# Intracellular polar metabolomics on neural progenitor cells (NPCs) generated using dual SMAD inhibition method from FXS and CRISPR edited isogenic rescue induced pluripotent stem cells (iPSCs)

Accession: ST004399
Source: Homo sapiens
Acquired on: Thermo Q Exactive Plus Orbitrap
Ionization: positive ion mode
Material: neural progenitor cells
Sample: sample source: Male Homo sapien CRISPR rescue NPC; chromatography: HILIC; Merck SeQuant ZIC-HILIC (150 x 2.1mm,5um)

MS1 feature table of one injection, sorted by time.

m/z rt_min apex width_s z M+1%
207.113 1.37 5.7e4 26 - -
215.139 1.37 5.5e4 16 - -
432.280 1.37 3.8e4 19 - -
332.331 1.40 1.3e5 13 - -
118.092 1.40 4.1e4 19 - -
222.149 1.42 4.6e4 55 - -
122.060 1.44 6.1e4 16 - -
170.092 1.44 5.8e4 25 - -
177.139 1.44 4.1e4 16 - -
113.091 1.47 6.2e4 19 - -
192.088 1.47 6.2e4 45 - -
261.088 1.47 5.2e4 26 - -
71.061 1.49 7.5e4 51 - -
176.082 1.49 6.4e4 59 - -
193.155 1.49 5.2e4 16 - -
150.055 1.49 5.2e4 17 - -
145.985 1.49 4.3e4 16 - -
205.064 1.49 4.0e4 12 - -
85.040 1.52 5.7e4 75 - -
160.076 1.52 5.0e4 52 - -
150.066 1.52 4.3e4 71 - -
171.138 1.54 6.5e4 45 - -
82.066 1.54 6.1e4 17 - -
228.134 1.54 5.8e4 13 - -
97.029 1.54 5.7e4 84 - -
128.107 1.54 5.2e4 27 - -
128.090 1.54 4.0e4 13 - -
178.129 1.56 8.1e4 42 - -
208.133 1.56 5.9e4 45 - -
96.064 1.56 5.7e4 58 - -
240.113 1.56 5.4e4 14 - -
118.082 1.59 1.1e5 25 - -
208.022 1.59 1.0e5 13 - -
136.067 1.59 6.3e4 14 - -
143.034 1.59 5.6e4 14 - -
174.077 1.59 5.4e4 13 - -
194.067 1.59 4.6e4 10 - -
140.034 1.59 4.1e4 19 - -
168.149 1.59 4.0e4 13 - -
284.197 1.59 3.7e4 12 - -
122.072 1.61 1.9e5 108 - -
213.113 1.61 5.1e4 7 - -
181.108 1.61 3.8e4 7 - -
144.982 1.64 6.6e5 22 - -
127.087 1.64 5.8e5 14 - -
137.071 1.64 2.2e5 22 - -
112.040 1.64 2.0e5 75 - -
193.108 1.64 8.0e4 42 - -
210.196 1.64 7.4e4 36 - -
206.103 1.64 6.2e4 27 - -
179.119 1.64 5.8e4 30 - -
123.067 1.64 5.3e4 20 - -
198.112 1.64 4.9e4 16 - -
321.131 1.64 4.2e4 13 - -
118.082 1.66 1.0e5 16 - -
223.165 1.66 7.5e4 50 - -
156.138 1.66 4.9e4 13 - -
150.091 1.66 4.8e4 30 - -
453.209 1.66 4.6e4 9 - -
199.217 1.68 1.3e5 23 - -
353.145 1.68 5.6e4 12 - -
238.199 1.71 1.7e5 39 - -
225.131 1.71 9.7e4 52 - -
182.190 1.71 8.7e4 39 - -
130.123 1.73 3.4e5 62 - -
211.180 1.73 1.5e5 27 - -
204.138 1.73 1.2e5 32 - -
178.133 1.73 1.2e5 95 - -
118.083 1.73 7.3e4 9 - -
365.105 1.73 6.3e4 25 - -
238.118 1.73 5.5e4 20 - -
164.067 1.73 5.2e4 23 - -
797.529 1.76 2.7e5 7 - -
178.116 1.76 9.1e4 7 - -
122.077 1.76 6.7e4 39 - -
577.519 1.78 6.6e5 7 1 38
311.258 1.78 5.7e5 7 1 19
775.547 1.78 5.4e5 7 1 54
337.273 1.78 5.1e5 9 1 25
365.304 1.78 3.4e5 7 - -
313.273 1.78 2.2e5 6 - -
764.544 1.78 2.2e5 6 - -
363.289 1.78 2.0e5 6 - -
222.116 1.78 1.9e5 9 - -
747.516 1.78 1.3e5 6 - -
532.354 1.78 1.2e5 6 - -
212.084 1.78 5.7e4 9 - -
762.528 1.80 5.8e5 7 1 48
603.534 1.80 5.2e5 7 1 38
904.589 1.80 4.9e5 7 1 53
625.519 1.80 4.8e5 7 1 39
629.550 1.80 4.0e5 7 1 37
814.558 1.80 3.7e5 7 1 41
812.544 1.80 3.6e5 7 1 54
801.551 1.80 3.2e5 7 1 66
870.614 1.80 3.0e5 10 2 104
219.174 1.80 2.8e5 7 - -
816.573 1.80 2.7e5 7 - -
902.574 1.80 2.5e5 7 - -
906.603 1.80 2.5e5 6 - -
575.503 1.80 2.4e5 7 - -
504.323 1.80 2.1e5 9 - -
887.562 1.80 1.9e5 6 - -
601.518 1.80 1.9e5 6 - -
840.573 1.80 1.8e5 6 - -
838.559 1.80 1.7e5 6 - -
810.527 1.80 1.5e5 6 - -
750.541 1.83 6.6e5 7 1 55
766.536 1.83 6.4e5 9 1 51
742.537 1.83 6.4e5 9 1 34
429.372 1.83 4.9e5 9 - -
760.512 1.83 4.7e5 13 1 47
752.557 1.83 4.6e5 9 1 34
958.665 1.83 3.1e5 9 2 82
708.511 1.83 2.9e5 7 - -
84.395 1.83 2.8e5 11 - -
786.525 1.83 2.4e5 14 1 62
827.089 1.83 2.4e5 7 - -
87.175 1.83 2.1e5 7 - -
798.536 1.83 2.1e5 9 1 57
726.541 1.83 2.0e5 11 - -
84.507 1.83 1.7e5 13 - -
824.554 1.83 1.6e5 13 - -
490.425 1.83 1.5e5 6 - -
344.261 1.83 1.4e5 7 - -
768.552 1.85 5.3e5 10 1 44
724.527 1.85 4.6e5 9 1 49
718.536 1.85 4.4e5 10 1 33
936.652 1.85 2.8e5 13 2 138
914.639 1.85 2.6e5 10 2 116
980.678 1.85 2.5e5 9 2 98
834.599 1.85 2.0e5 10 - -
770.566 1.85 2.0e5 11 - -
654.331 1.85 1.9e5 7 - -
796.524 1.85 1.7e5 7 - -
762.859 1.85 1.5e5 9 - -
700.528 1.85 1.4e5 10 - -
748.186 1.85 1.4e5 10 - -
754.573 1.85 1.4e5 14 - -
826.589 1.85 1.4e5 6 1 63
740.521 1.85 1.3e5 7 - -
704.493 1.85 1.2e5 7 - -
780.588 1.85 8.7e4 6 - -
838.630 1.88 3.6e5 11 1 57
836.615 1.88 3.6e5 10 1 51
892.626 1.88 3.0e5 10 2 100
718.833 1.88 2.6e5 10 - -
848.600 1.88 2.2e5 9 2 99
794.605 1.88 2.1e5 11 - -
704.158 1.88 2.0e5 10 - -
689.149 1.88 1.6e5 7 3 151
719.168 1.88 1.6e5 7 - -
772.583 1.88 1.2e5 7 - -
449.148 1.88 1.1e5 6 - -
90.066 1.88 1.1e5 6 - -
87.511 1.90 6.6e5 11 - -
84.396 1.90 6.1e5 10 - -
772.620 1.90 4.4e5 17 1 54
84.284 1.90 4.1e5 10 - -
293.190 1.90 3.9e5 11 - -
87.176 1.90 3.8e5 9 - -
780.551 1.90 3.8e5 9 1 54
770.604 1.90 3.7e5 14 - -
125.000 1.90 3.2e5 19 - -
754.536 1.90 3.0e5 16 1 59
796.618 1.90 2.2e5 13 - -
768.590 1.90 2.1e5 14 1 58
84.732 1.90 2.0e5 13 - -
806.568 1.90 2.0e5 7 - -
466.175 1.90 1.5e5 7 - -
369.351 1.90 1.5e5 7 - -
84.061 1.90 1.3e5 7 - -
805.076 1.90 1.2e5 9 - -
190.144 1.90 1.1e5 10 - -
81.506 1.92 6.1e5 11 - -
444.331 1.92 4.1e5 11 1 33
87.398 1.92 3.7e5 9 - -
81.393 1.92 3.7e5 13 - -
728.522 1.92 3.1e5 10 - -
98.984 1.92 2.8e5 16 - -
488.358 1.92 2.8e5 9 - -
81.170 1.92 2.5e5 11 - -
702.542 1.92 2.2e5 11 - -
742.572 1.92 2.2e5 11 - -
759.500 1.92 2.1e5 11 - -
774.563 1.92 1.7e5 10 - -
78.504 1.92 1.7e5 11 - -
81.618 1.92 1.5e5 13 - -
78.280 1.92 1.2e5 6 - -
400.305 1.95 4.0e5 10 - -
421.317 1.95 2.4e5 10 - -
716.557 1.95 2.1e5 13 - -
237.112 1.95 1.7e5 6 - -
692.559 1.95 1.5e5 9 - -
227.128 1.95 1.4e5 6 - -
678.506 1.97 5.0e5 16 1 36
356.279 1.97 4.6e5 9 - -
771.608 1.97 2.1e5 11 - -
330.227 1.97 1.8e5 7 - -
249.112 1.97 1.3e5 6 - -
97.065 2.00 3.2e5 13 - -
147.065 2.00 1.7e5 9 - -
246.152 2.00 1.5e5 6 - -
119.049 2.02 4.9e5 13 - -
91.055 2.02 4.4e5 13 - -
118.065 2.02 3.9e5 13 - -
281.102 2.02 3.8e5 9 - -
369.169 2.02 3.6e5 9 - -
209.059 2.02 3.4e5 7 - -
119.086 2.02 2.3e5 11 - -
95.086 2.02 2.3e5 13 - -
121.101 2.02 2.0e5 10 - -
123.117 2.02 1.7e5 11 - -
243.183 2.04 6.4e5 11 2 33
123.081 2.04 5.8e5 16 - -
283.117 2.04 5.6e5 11 - -
288.253 2.04 4.1e5 9 - -
109.101 2.04 2.5e5 9 - -
211.133 2.04 2.1e5 6 - -
137.096 2.04 1.7e5 6 - -
195.138 2.04 1.6e5 7 - -
99.044 2.04 1.6e5 6 - -
675.543 2.07 5.8e5 13 - -
255.159 2.07 5.5e5 7 - -
254.159 2.07 4.8e5 7 - -
316.211 2.07 4.7e5 10 - -
403.175 2.07 2.5e5 9 - -
78.175 2.07 2.1e5 6 - -
298.186 2.07 2.1e5 7 - -
401.159 2.07 2.0e5 6 - -
133.086 2.09 6.3e5 9 - -
328.232 2.09 5.2e5 10 - -
478.785 2.09 5.0e5 14 - -
241.178 2.09 4.6e5 11 - -
619.376 2.09 4.0e5 11 - -
241.164 2.09 3.4e5 6 - -
464.313 2.09 3.4e5 9 - -
597.364 2.11 6.6e5 10 - -
79.602 2.11 6.3e5 16 - -
558.349 2.11 5.6e5 20 - -
191.128 2.11 5.5e5 9 - -
149.023 2.11 5.4e5 20 - -
82.048 2.11 5.4e5 17 - -
502.292 2.11 4.2e5 9 - -
177.112 2.11 3.5e5 7 - -
84.550 2.11 3.5e5 16 - -
482.324 2.11 3.2e5 7 - -
522.355 2.14 6.6e5 11 - -
82.105 2.14 6.5e5 6 - -
72.321 2.14 6.2e5 7 - -
456.772 2.14 5.7e5 13 2 75
357.235 2.14 5.5e5 11 - -
916.565 2.14 4.9e5 9 - -
533.340 2.14 4.6e5 14 - -
660.407 2.14 4.3e5 19 3 92
348.722 2.14 4.1e5 10 - -
741.390 2.14 3.8e5 14 - -
595.360 2.14 3.2e5 17 - -
454.292 2.14 3.2e5 7 - -
731.605 2.14 3.2e5 29 - -
438.298 2.14 2.7e5 7 - -
704.099 2.14 2.4e5 19 - -
727.394 2.14 2.2e5 11 - -
370.735 2.16 5.7e5 17 - -
937.066 2.16 5.4e5 17 2 83
89.387 2.16 4.7e5 6 - -
801.386 2.16 3.9e5 20 - -
555.353 2.16 3.8e5 16 - -
761.392 2.16 3.8e5 13 - -
689.089 2.16 3.2e5 17 3 93
86.717 2.16 3.2e5 10 - -
757.361 2.16 3.1e5 20 - -
504.319 2.16 2.9e5 14 - -
91.609 2.16 2.5e5 7 - -
674.748 2.19 4.6e5 19 - -
74.823 2.19 4.4e5 9 - -
646.066 2.19 3.9e5 14 - -
91.833 2.19 3.9e5 13 - -
845.413 2.19 3.5e5 16 - -
713.335 2.19 3.2e5 20 - -
460.293 2.19 2.7e5 7 - -
76.934 2.19 2.6e5 6 - -
94.334 2.19 1.8e5 10 - -
89.498 2.19 1.7e5 9 - -
566.012 2.21 6.1e5 16 - -
79.715 2.21 4.9e5 16 - -
573.024 2.21 4.9e5 17 - -
82.161 2.21 4.5e5 14 - -
89.443 2.21 4.3e5 14 - -
580.688 2.21 3.6e5 16 - -
84.607 2.21 3.6e5 13 - -
468.305 2.21 3.4e5 13 - -
87.052 2.21 3.3e5 11 - -
537.329 2.21 3.3e5 17 - -
414.761 2.21 3.3e5 9 - -
91.889 2.21 3.1e5 7 - -
674.886 2.21 2.5e5 10 - -
707.923 2.23 6.7e5 17 2 101
685.910 2.23 6.4e5 17 2 77
936.564 2.23 5.6e5 13 1 80
74.711 2.23 5.3e5 17 - -
477.959 2.23 3.7e5 20 3 103
270.191 2.26 6.0e5 9 - -
751.948 2.26 5.0e5 10 - -
77.269 2.26 4.9e5 14 - -
74.823 2.26 4.5e5 10 - -
72.377 2.26 3.9e5 13 - -
77.156 2.26 3.8e5 19 - -
696.928 2.26 3.7e5 7 - -
673.340 2.26 3.6e5 21 - -
522.653 2.28 6.7e5 19 - -
729.933 2.28 6.0e5 14 2 75
675.387 2.28 3.9e5 10 - -
768.468 2.28 3.7e5 13 3 143
226.180 2.28 3.4e5 11 - -
629.314 2.28 2.7e5 21 - -
682.873 2.28 2.4e5 24 - -
652.901 2.28 2.1e5 9 - -
300.289 2.30 6.3e5 17 - -
781.801 2.30 4.2e5 9 - -
507.979 2.30 3.7e5 9 - -
585.288 2.30 3.4e5 11 - -
767.126 2.30 2.9e5 13 3 143
813.165 2.30 2.5e5 13 - -
749.413 2.30 2.3e5 14 - -
652.873 2.30 2.1e5 13 2 129
798.154 2.33 6.4e5 9 - -
492.634 2.33 6.3e5 20 3 78
165.031 2.33 5.5e5 9 - -
598.356 2.33 5.0e5 14 2 41
739.119 2.33 4.5e5 14 - -
532.318 2.33 4.3e5 13 - -
695.092 2.33 4.1e5 9 - -
282.279 2.33 4.0e5 17 - -
723.099 2.33 3.7e5 14 3 108
813.683 2.33 3.1e5 31 - -
642.884 2.33 3.1e5 10 - -
708.759 2.33 2.9e5 14 - -
630.860 2.33 2.6e5 9 - -
704.885 2.33 2.5e5 24 - -
796.811 2.33 2.3e5 9 - -
693.749 2.33 2.3e5 7 - -
718.912 2.33 2.3e5 17 - -
770.925 2.33 1.9e5 14 2 117
753.793 2.35 5.7e5 9 3 81
452.277 2.35 5.0e5 13 - -
783.813 2.35 4.3e5 11 - -
89.060 2.35 4.1e5 24 - -
752.784 2.35 3.0e5 9 - -
782.136 2.35 2.9e5 10 - -
679.404 2.35 2.5e5 9 - -
724.443 2.38 4.8e5 13 3 112
182.139 2.38 4.0e5 10 - -
738.109 2.38 3.6e5 11 - -
680.418 2.38 3.5e5 10 3 113
739.788 2.38 3.3e5 10 - -
548.327 2.38 2.7e5 40 - -
709.768 2.40 4.6e5 11 3 72
812.494 2.40 3.2e5 13 - -
592.352 2.40 1.7e5 20 - -
666.389 2.40 1.7e5 9 - -
622.364 2.40 1.5e5 11 - -
192.159 2.42 6.1e5 7 - -
534.312 2.42 4.3e5 6 - -
430.264 2.42 2.8e5 53 - -
578.337 2.42 2.6e5 7 - -
200.074 2.42 1.9e5 9 - -
490.285 2.45 5.2e5 7 - -
446.259 2.45 4.7e5 11 - -
402.233 2.45 3.5e5 60 - -
302.305 2.45 2.2e5 14 - -
705.388 2.45 2.0e5 17 - -
727.400 2.45 1.7e5 10 - -
783.570 2.45 1.5e5 24 - -
521.336 2.45 1.1e5 53 - -
368.229 2.47 6.0e5 10 - -
660.860 2.47 1.8e5 21 - -
683.374 2.47 1.2e5 17 - -
174.149 2.49 1.6e5 14 - -
417.252 2.49 1.4e5 20 - -
159.113 2.52 5.6e5 19 - -
149.023 2.52 3.0e5 125 - -
569.256 2.52 1.4e5 29 - -
186.112 2.52 1.3e5 13 - -
204.138 2.52 1.2e5 24 - -
204.069 2.54 1.3e5 34 - -
416.248 2.57 6.2e5 44 - -
460.275 2.57 4.8e5 42 - -
386.238 2.57 3.3e5 57 - -
504.301 2.57 3.2e5 37 - -
192.138 2.57 2.4e5 39 - -
217.999 2.57 2.2e5 11 - -
481.204 2.57 1.9e5 54 - -
219.996 2.57 1.8e5 11 - -
525.230 2.57 1.7e5 30 - -
715.350 2.57 1.1e5 11 - -
798.539 2.57 9.9e4 13 - -
630.618 2.57 8.7e4 13 - -
212.118 2.59 2.3e5 105 - -
161.165 2.59 1.8e5 88 - -
